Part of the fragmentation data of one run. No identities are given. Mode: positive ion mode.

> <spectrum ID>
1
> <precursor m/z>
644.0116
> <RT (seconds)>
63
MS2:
• 125.9942 — 11.4
• 204.9682 — 7.7
• 291.9506 — 6.8
• 337.2143 — 7.0
• 540.0031 — 7.9
• 562.0313 — 9.0
• 602.0223 — 46.2
• 637.9883 — 6.6
• 641.0141 — 6.5
• 644.0107 — 100.0

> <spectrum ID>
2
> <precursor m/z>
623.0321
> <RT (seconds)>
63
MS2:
• 393.9702 — 23.4
• 413.9756 — 15.4
• 415.9723 — 14.6
• 455.9879 — 19.6
• 475.9929 — 20.2
• 477.9885 — 38.2
• 540.0061 — 100.0
• 541.0081 — 12.9
• 558.0163 — 33.8
• 623.0328 — 96.8

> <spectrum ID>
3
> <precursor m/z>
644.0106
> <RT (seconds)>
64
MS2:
• 204.9687 — 6.1
• 286.9545 — 6.8
• 455.9759 — 6.3
• 457.9805 — 6.7
• 459.9998 — 7.9
• 518.0048 — 14.4
• 582.0117 — 10.4
• 602.0247 — 84.9
• 603.0261 — 13.4
• 644.0162 — 100.0

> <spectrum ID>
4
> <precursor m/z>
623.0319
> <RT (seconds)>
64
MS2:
• 393.9713 — 22.0
• 413.9750 — 13.6
• 415.9733 — 12.9
• 455.9871 — 18.9
• 475.9940 — 21.6
• 477.9898 — 39.8
• 540.0061 — 95.7
• 541.0067 — 13.0
• 558.0174 — 33.2
• 623.0319 — 100.0

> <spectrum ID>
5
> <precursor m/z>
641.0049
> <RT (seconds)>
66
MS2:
• 345.1696 — 4.9
• 456.0002 — 8.4
• 518.0044 — 8.9
• 542.0086 — 6.4
• 601.9362 — 4.8
• 602.0229 — 100.0
• 602.0982 — 5.1
• 603.0280 — 37.2
• 622.0194 — 4.6
• 641.0039 — 17.2

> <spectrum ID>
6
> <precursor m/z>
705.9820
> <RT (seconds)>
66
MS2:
• 540.0087 — 9.2
• 583.0135 — 7.8
• 602.0132 — 25.7
• 603.0340 — 11.6
• 622.0432 — 8.8
• 644.0084 — 100.0
• 645.0150 — 18.2
• 685.9840 — 11.7
• 703.9872 — 8.9
• 705.9780 — 49.0

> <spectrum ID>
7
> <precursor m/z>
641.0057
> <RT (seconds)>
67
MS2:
• 540.0196 — 4.8
• 582.0227 — 8.2
• 601.9412 — 4.2
• 602.0248 — 100.0
• 603.0281 — 14.8
• 641.0067 — 12.9

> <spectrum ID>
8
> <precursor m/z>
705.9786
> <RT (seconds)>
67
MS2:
• 132.0008 — 5.3
• 134.9766 — 5.3
• 332.9570 — 5.3
• 342.8855 — 4.5
• 518.0056 — 7.7
• 582.0250 — 8.3
• 602.0245 — 43.7
• 644.0065 — 100.0
• 645.0134 — 16.2
• 685.9853 — 6.0

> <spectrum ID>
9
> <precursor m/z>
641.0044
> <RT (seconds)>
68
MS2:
• 477.9881 — 5.5
• 486.8811 — 4.3
• 540.0037 — 9.7
• 582.0119 — 12.6
• 602.0206 — 100.0
• 603.0347 — 13.6
• 640.9958 — 7.6

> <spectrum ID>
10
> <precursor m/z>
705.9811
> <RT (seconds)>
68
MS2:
• 349.9289 — 6.0
• 477.9869 — 8.5
• 582.0182 — 19.2
• 602.0190 — 54.6
• 622.0264 — 29.7
• 639.9637 — 6.7
• 644.0094 — 100.0
• 645.0109 — 17.7
• 685.9702 — 8.6
• 705.9828 — 43.4

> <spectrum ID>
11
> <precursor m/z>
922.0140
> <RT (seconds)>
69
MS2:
• 266.8882 — 4.5
• 644.0059 — 9.0
• 758.1423 — 6.5
• 922.0125 — 100.0

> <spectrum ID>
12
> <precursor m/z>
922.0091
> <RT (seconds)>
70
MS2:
• 248.9658 — 5.7
• 300.0652 — 5.4
• 301.1438 — 10.0
• 359.0200 — 5.4
• 501.7303 — 5.3
• 622.0267 — 6.4
• 654.7018 — 6.5
• 790.9518 — 5.5
• 922.0203 — 100.0

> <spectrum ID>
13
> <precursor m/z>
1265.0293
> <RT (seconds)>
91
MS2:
• 263.1672 — 5.7
• 586.1161 — 7.1
• 622.0371 — 10.2
• 644.0152 — 100.0
• 645.0021 — 18.1
• 814.9321 — 6.1
• 1054.1315 — 5.3

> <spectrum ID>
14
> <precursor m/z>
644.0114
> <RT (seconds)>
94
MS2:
• 168.0012 — 5.6
• 455.9828 — 14.3
• 477.9824 — 6.9
• 517.9985 — 7.4
• 520.0029 — 5.6
• 582.0211 — 11.1
• 602.0204 — 69.8
• 603.0220 — 20.3
• 604.0107 — 12.7
• 644.0121 — 100.0

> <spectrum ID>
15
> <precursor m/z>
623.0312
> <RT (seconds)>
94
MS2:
• 393.9700 — 23.1
• 413.9763 — 15.2
• 415.9709 — 15.1
• 455.9865 — 18.6
• 475.9944 — 23.1
• 477.9883 — 40.6
• 540.0054 — 99.3
• 541.0084 — 11.4
• 558.0162 — 35.4
• 623.0320 — 100.0

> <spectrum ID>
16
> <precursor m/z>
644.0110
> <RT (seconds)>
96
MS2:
• 455.9848 — 7.5
• 518.0053 — 17.0
• 540.0056 — 13.4
• 582.0207 — 14.5
• 602.0195 — 91.8
• 603.0199 — 17.5
• 619.9858 — 14.3
• 621.9615 — 8.7
• 637.9777 — 7.9
• 644.0083 — 100.0

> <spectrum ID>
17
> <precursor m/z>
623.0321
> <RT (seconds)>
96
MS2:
• 393.9699 — 22.3
• 413.9769 — 13.9
• 415.9723 — 13.8
• 455.9865 — 16.8
• 475.9946 — 22.4
• 477.9894 — 37.3
• 540.0064 — 100.0
• 541.0067 — 11.9
• 558.0165 — 36.3
• 623.0327 — 98.9

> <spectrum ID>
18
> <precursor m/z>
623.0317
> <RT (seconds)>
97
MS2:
• 393.9701 — 19.4
• 413.9783 — 12.8
• 415.9723 — 10.6
• 455.9877 — 15.8
• 475.9938 — 21.9
• 477.9895 — 37.7
• 540.0068 — 94.8
• 541.0082 — 11.2
• 558.0169 — 33.0
• 623.0322 — 100.0

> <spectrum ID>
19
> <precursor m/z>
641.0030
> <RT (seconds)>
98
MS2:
• 518.0069 — 5.0
• 540.0027 — 11.9
• 562.0163 — 4.3
• 582.0204 — 6.5
• 602.0227 — 100.0
• 603.0215 — 13.7
• 637.9789 — 6.0
• 640.9988 — 12.4

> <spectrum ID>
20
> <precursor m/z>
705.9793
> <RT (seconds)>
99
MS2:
• 169.0237 — 8.5
• 467.1587 — 8.0
• 582.0259 — 10.2
• 602.0162 — 39.5
• 603.0162 — 11.4
• 644.0121 — 100.0
• 645.0190 — 12.2
• 646.0087 — 11.7
• 669.9538 — 7.3
• 705.9785 — 39.3

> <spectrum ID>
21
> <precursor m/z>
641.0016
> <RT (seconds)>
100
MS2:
• 243.9357 — 4.6
• 455.9936 — 7.1
• 518.0029 — 7.6
• 582.0098 — 4.5
• 582.0423 — 4.6
• 602.0234 — 100.0
• 603.0283 — 8.6
• 617.9832 — 8.2
• 637.9714 — 4.4
• 641.0048 — 8.1

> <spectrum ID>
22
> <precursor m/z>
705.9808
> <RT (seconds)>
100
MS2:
• 165.9316 — 7.0
• 205.0127 — 6.5
• 331.9477 — 6.7
• 517.9965 — 6.7
• 582.0190 — 8.6
• 602.0237 — 55.0
• 644.0107 — 100.0
• 645.0168 — 32.6
• 685.9953 — 9.4
• 705.9865 — 71.9

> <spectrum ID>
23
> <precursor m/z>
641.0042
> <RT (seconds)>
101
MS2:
• 582.0185 — 9.0
• 602.0258 — 100.0
• 603.0290 — 12.0
• 641.0017 — 12.8

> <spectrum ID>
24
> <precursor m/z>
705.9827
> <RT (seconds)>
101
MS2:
• 436.9863 — 5.7
• 581.9201 — 6.6
• 582.0234 — 15.3
• 602.0235 — 39.5
• 603.0186 — 7.4
• 644.0111 — 100.0
• 645.0107 — 18.1
• 685.9672 — 12.2
• 686.9818 — 8.4
• 705.9821 — 48.3

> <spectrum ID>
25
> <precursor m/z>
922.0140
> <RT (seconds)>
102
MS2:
• 174.0030 — 5.1
• 211.0078 — 4.1
• 251.0829 — 5.1
• 261.1163 — 5.1
• 643.9932 — 6.6
• 661.4733 — 4.1
• 740.9964 — 4.1
• 917.5330 — 4.4
• 922.0092 — 100.0

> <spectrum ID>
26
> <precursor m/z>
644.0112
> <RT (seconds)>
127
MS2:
• 125.8746 — 8.0
• 444.8373 — 6.9
• 455.9974 — 6.9
• 518.0010 — 15.4
• 539.9831 — 12.0
• 602.0215 — 92.8
• 603.0264 — 18.4
• 604.0205 — 7.1
• 637.9753 — 10.5
• 644.0137 — 100.0

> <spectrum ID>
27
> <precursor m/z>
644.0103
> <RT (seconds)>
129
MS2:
• 455.9948 — 10.2
• 518.0038 — 7.8
• 521.9937 — 9.4
• 582.0027 — 14.6
• 602.0226 — 63.7
• 603.0261 — 14.1
• 604.0248 — 10.2
• 637.9684 — 8.2
• 639.9485 — 8.0
• 644.0082 — 100.0

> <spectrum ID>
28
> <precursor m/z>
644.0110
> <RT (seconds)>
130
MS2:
• 333.9457 — 7.6
• 391.9885 — 7.7
• 435.9780 — 7.0
• 518.0316 — 8.3
• 540.0027 — 9.3
• 582.0369 — 17.6
• 602.0243 — 72.9
• 602.9721 — 6.4
• 603.0337 — 7.4
• 644.0087 — 100.0

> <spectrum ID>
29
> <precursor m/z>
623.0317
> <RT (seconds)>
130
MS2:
• 393.9701 — 23.5
• 413.9764 — 13.4
• 415.9722 — 12.9
• 455.9863 — 16.8
• 475.9924 — 17.6
• 477.9893 — 36.2
• 540.0057 — 93.8
• 541.0078 — 10.8
• 558.0174 — 31.3
• 623.0322 — 100.0

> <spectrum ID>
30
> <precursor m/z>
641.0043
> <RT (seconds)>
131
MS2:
• 331.2191 — 4.7
• 415.9825 — 5.4
• 518.0198 — 6.4
• 539.9996 — 7.0
• 562.0129 — 4.7
• 582.0098 — 10.5
• 602.0251 — 100.0
• 603.0265 — 12.3
• 637.9907 — 6.7
• 641.0001 — 9.0

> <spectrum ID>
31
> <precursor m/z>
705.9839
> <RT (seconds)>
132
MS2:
• 539.9824 — 5.1
• 582.0273 — 8.4
• 602.0229 — 47.9
• 603.0180 — 9.9
• 639.9614 — 5.3
• 643.9363 — 5.5
• 644.0136 — 100.0
• 645.0121 — 13.8
• 657.8536 — 5.3
• 705.9840 — 37.5

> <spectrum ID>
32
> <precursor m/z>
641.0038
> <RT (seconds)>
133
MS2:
• 540.0037 — 7.8
• 582.0125 — 5.3
• 602.0207 — 100.0
• 603.0313 — 11.4
• 640.9958 — 7.6

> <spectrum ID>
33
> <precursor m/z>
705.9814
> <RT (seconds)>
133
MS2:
• 582.0170 — 19.7
• 602.0245 — 26.5
• 603.0237 — 7.5
• 622.0316 — 11.0
• 644.0122 — 100.0
• 644.8705 — 5.2
• 645.0194 — 10.6
• 655.6835 — 4.6
• 685.9827 — 7.0
• 705.9892 — 54.2

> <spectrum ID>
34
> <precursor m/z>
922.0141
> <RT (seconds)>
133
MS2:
• 274.9123 — 5.1
• 301.2005 — 4.7
• 303.1643 — 8.0
• 508.4643 — 5.4
• 519.1808 — 5.2
• 540.8882 — 5.2
• 644.0181 — 11.2
• 707.4592 — 4.8
• 781.7192 — 8.2
• 922.0164 — 100.0

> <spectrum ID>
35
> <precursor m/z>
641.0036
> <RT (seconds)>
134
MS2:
• 455.9956 — 4.2
• 540.0027 — 6.4
• 582.0087 — 5.9
• 601.9464 — 5.3
• 602.0221 — 100.0
• 603.0318 — 7.5
• 641.0007 — 10.3

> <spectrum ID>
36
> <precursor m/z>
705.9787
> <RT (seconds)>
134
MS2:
• 192.0108 — 6.0
• 337.2046 — 11.6
• 355.2236 — 5.7
• 582.0258 — 9.6
• 602.0222 — 64.7
• 644.0105 — 100.0
• 645.0220 — 11.1
• 646.0215 — 6.8
• 685.9780 — 10.9
• 705.9783 — 44.8

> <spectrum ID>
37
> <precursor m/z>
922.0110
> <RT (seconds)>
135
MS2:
• 294.9473 — 3.5
• 301.2103 — 5.2
• 406.8277 — 3.4
• 510.9971 — 3.6
• 602.0210 — 5.3
• 622.0291 — 11.8
• 677.9721 — 5.0
• 789.9998 — 3.4
• 820.3265 — 3.8
• 922.0076 — 100.0

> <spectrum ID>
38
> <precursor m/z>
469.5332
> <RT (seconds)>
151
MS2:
• 124.0877 — 11.5
• 198.0623 — 11.2
• 204.0350 — 9.4
• 279.0884 — 26.9
• 301.0780 — 16.1
• 317.0574 — 11.3
• 335.0482 — 15.5
• 371.0671 — 100.0
• 372.0905 — 11.2
• 469.5269 — 15.8

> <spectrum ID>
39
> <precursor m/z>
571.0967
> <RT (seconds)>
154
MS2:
• 293.0129 — 15.7
• 301.0725 — 100.0
• 302.0765 — 11.8
• 303.0728 — 4.7

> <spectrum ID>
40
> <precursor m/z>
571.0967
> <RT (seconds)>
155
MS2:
• 293.0136 — 15.5
• 301.0724 — 100.0
• 302.0771 — 16.1

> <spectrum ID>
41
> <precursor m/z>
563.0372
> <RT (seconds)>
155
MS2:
• 156.0108 — 14.0
• 271.0313 — 6.2
• 279.0906 — 4.4
• 293.0141 — 100.0
• 294.0153 — 11.1
• 295.0100 — 7.0
• 311.0247 — 4.6
• 345.0007 — 7.6
• 363.0090 — 17.3

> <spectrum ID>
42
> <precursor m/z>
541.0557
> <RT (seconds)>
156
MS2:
• 108.0458 — 10.8
• 156.0123 — 100.0
• 157.0158 — 6.7
• 158.0090 — 5.6
• 271.0313 — 52.3
• 273.0307 — 4.8

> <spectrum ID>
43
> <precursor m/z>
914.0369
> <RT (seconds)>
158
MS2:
• 291.1281 — 4.7
• 293.0129 — 100.0
• 293.9795 — 5.4
• 294.0114 — 16.6
• 295.0081 — 9.9
• 311.0236 — 8.7
• 314.9884 — 7.8
• 331.1789 — 4.7
• 644.0143 — 12.7
• 646.0168 — 6.3

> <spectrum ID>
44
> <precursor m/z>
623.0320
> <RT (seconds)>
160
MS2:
• 393.9707 — 21.9
• 413.9756 — 13.8
• 415.9711 — 13.6
• 455.9864 — 20.8
• 475.9937 — 22.2
• 477.9881 — 40.9
• 540.0061 — 99.8
• 541.0092 — 11.4
• 558.0173 — 36.2
• 623.0317 — 100.0

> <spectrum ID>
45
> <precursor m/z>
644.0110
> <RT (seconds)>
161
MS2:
• 371.9706 — 16.5
• 393.9773 — 10.9
• 479.9927 — 10.6
• 519.9976 — 8.0
• 582.0164 — 9.7
• 602.0202 — 100.0
• 603.0339 — 13.2
• 637.9731 — 16.7
• 639.9697 — 13.8
• 644.0147 — 95.9

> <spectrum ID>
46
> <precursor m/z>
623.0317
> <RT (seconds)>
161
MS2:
• 331.9527 — 11.9
• 393.9707 — 21.5
• 413.9776 — 12.5
• 415.9725 — 13.1
• 455.9877 — 17.6
• 475.9936 — 20.6
• 477.9886 — 38.6
• 540.0062 — 99.5
• 558.0172 — 31.7
• 623.0317 — 100.0

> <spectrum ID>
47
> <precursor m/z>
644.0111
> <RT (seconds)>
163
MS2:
• 517.9987 — 12.8
• 538.0174 — 10.6
• 540.0060 — 21.6
• 562.0084 — 8.7
• 582.0076 — 8.5
• 602.0230 — 100.0
• 603.0211 — 11.8
• 637.9720 — 10.1
• 639.9774 — 8.8
• 644.0092 — 62.4

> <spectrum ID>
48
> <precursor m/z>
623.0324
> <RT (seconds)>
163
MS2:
• 393.9696 — 18.4
• 413.9768 — 12.3
• 415.9732 — 13.7
• 455.9879 — 17.9
• 475.9934 — 21.1
• 477.9893 — 36.5
• 540.0051 — 100.0
• 541.0078 — 9.8
• 558.0167 — 31.0
• 623.0323 — 99.3

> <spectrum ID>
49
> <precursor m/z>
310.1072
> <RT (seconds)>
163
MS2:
• 210.0546 — 20.4
• 210.0936 — 8.6
• 238.0867 — 100.0
• 239.0878 — 18.8
• 282.0787 — 40.8
• 283.0766 — 9.5
• 310.1091 — 44.2

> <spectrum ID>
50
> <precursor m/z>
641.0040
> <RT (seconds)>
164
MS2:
• 540.0078 — 10.3
• 542.0015 — 5.5
• 582.0129 — 6.9
• 602.0243 — 100.0
• 603.0233 — 9.1
• 641.0007 — 10.8

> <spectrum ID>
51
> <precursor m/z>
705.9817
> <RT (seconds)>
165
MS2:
• 273.0832 — 5.5
• 408.1193 — 5.3
• 447.1206 — 6.2
• 540.0447 — 6.3
• 582.0060 — 7.3
• 582.0414 — 5.7
• 602.0187 — 27.5
• 644.0138 — 100.0
• 645.0170 — 12.4
• 705.9843 — 53.8

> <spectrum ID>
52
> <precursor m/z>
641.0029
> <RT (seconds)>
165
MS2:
• 456.0145 — 5.1
• 518.0145 — 7.5
• 540.0043 — 7.4
• 542.0091 — 9.3
• 562.0037 — 4.4
• 582.0124 — 11.5
• 601.9496 — 4.6
• 602.0231 — 100.0
• 603.0215 — 17.0
• 641.0076 — 25.5

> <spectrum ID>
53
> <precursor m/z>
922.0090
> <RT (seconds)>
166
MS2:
• 190.9771 — 5.2
• 259.0052 — 4.6
• 271.0247 — 4.9
• 278.8945 — 4.3
• 288.0501 — 4.2
• 301.0722 — 11.8
• 417.9742 — 4.6
• 644.0247 — 5.4
• 807.1901 — 4.7
• 922.0200 — 100.0

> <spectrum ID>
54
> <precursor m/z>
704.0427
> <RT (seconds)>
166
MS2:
• 310.9104 — 4.8
• 330.1919 — 4.8
• 561.9916 — 5.7
• 582.0160 — 6.8
• 602.0208 — 49.6
• 622.0227 — 8.7
• 638.0132 — 4.8
• 644.0135 — 100.0
• 645.0319 — 5.9
• 665.9347 — 5.4

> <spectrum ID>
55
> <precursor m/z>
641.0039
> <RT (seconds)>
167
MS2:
• 540.0129 — 4.7
• 582.0186 — 6.6
• 601.9271 — 8.1
• 602.0217 — 100.0
• 603.0240 — 17.3
• 641.0129 — 9.1

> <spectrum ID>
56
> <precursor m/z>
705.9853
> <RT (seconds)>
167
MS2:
• 224.0193 — 6.9
• 324.8958 — 7.3
• 602.0217 — 38.5
• 603.0378 — 8.8
• 622.0370 — 14.4
• 644.0087 — 100.0
• 645.0215 — 21.1
• 646.0143 — 14.4
• 685.9731 — 9.2
• 705.9877 — 44.2

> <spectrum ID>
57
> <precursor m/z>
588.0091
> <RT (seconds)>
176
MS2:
• 156.0122 — 12.7
• 285.0221 — 12.0
• 287.0142 — 5.1
• 307.0027 — 100.0
• 358.9865 — 4.8
• 376.9980 — 7.8

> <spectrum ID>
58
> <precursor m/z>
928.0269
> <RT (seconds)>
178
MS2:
• 213.9409 — 4.9
• 307.0015 — 100.0
• 308.0134 — 7.5
• 308.9993 — 19.9
• 325.0088 — 4.6
• 328.9871 — 4.4
• 622.0345 — 5.1
• 644.0054 — 14.0

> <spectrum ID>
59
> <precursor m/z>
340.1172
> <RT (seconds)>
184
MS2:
• 131.0368 — 7.0
• 182.0574 — 10.7
• 192.0768 — 8.7
• 210.0550 — 37.2
• 211.0581 — 8.4
• 254.0439 — 45.9
• 270.9789 — 7.8
• 282.0767 — 100.0
• 283.0799 — 19.5
• 331.2069 — 9.7

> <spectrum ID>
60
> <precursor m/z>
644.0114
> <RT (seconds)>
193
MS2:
• 455.9761 — 15.2
• 520.0029 — 9.3
• 540.0064 — 12.1
• 562.0015 — 11.3
• 582.0302 — 11.1
• 602.0209 — 100.0
• 603.0302 — 20.9
• 637.9771 — 9.5
• 639.9422 — 9.5
• 644.0151 — 67.8

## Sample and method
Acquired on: maXis
Sample: method: C18 reversed phase, ESI positive, maXis Q-TOF; run type: standard
Study: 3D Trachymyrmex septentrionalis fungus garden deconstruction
